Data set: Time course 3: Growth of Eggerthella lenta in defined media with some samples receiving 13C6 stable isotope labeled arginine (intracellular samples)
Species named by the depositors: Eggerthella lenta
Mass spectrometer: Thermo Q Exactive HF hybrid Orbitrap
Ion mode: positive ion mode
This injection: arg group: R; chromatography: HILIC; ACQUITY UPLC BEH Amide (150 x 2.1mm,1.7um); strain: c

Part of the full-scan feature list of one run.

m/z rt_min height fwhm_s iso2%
231.111 8.44 1.4e5 11 -
158.020 8.44 5.7e4 8 -
86.060 8.45 1.2e5 16 -
214.050 8.45 7.7e4 21 -
118.068 8.45 6.1e4 28 -
157.084 8.45 5.8e4 19 -
214.032 8.46 3.1e5 5 -
198.177 8.46 2.4e5 13 -
223.988 8.46 8.4e4 82 -
107.967 8.46 7.4e4 17 -
209.946 8.46 5.2e4 14 -
162.907 8.46 4.4e4 8 -
95.049 8.48 2.8e5 13 -
494.812 8.48 9.8e4 16 -
140.996 8.48 7.3e4 49 -
214.053 8.48 6.6e4 10 -
78.042 8.48 5.4e4 9 -
195.123 8.48 4.6e4 6 -
159.027 8.48 4.3e4 7 -
172.957 8.48 4.1e4 18 -
214.122 8.48 8.1e4 20 -
188.035 8.49 1.6e5 4 -
196.180 8.49 1.5e5 8 -
210.017 8.49 7.6e4 4 -
214.134 8.49 6.2e4 10 -
158.035 8.49 5.1e4 15 -
149.027 8.49 4.5e4 4 -
214.067 8.51 2.1e5 22 -
127.098 8.53 4.3e4 4 -
106.050 8.54 5.5e4 8 -
196.187 8.55 5.0e4 34 -
196.120 8.56 6.3e4 25 -
118.069 8.56 5.2e4 12 -
251.175 8.57 4.9e5 4 -
205.975 8.57 1.7e5 9 -
198.196 8.57 7.1e4 10 -
257.125 8.57 6.6e4 4 -
76.039 8.57 6.0e4 44 -
203.103 8.57 5.5e4 4 -
267.171 8.57 4.6e4 3 -
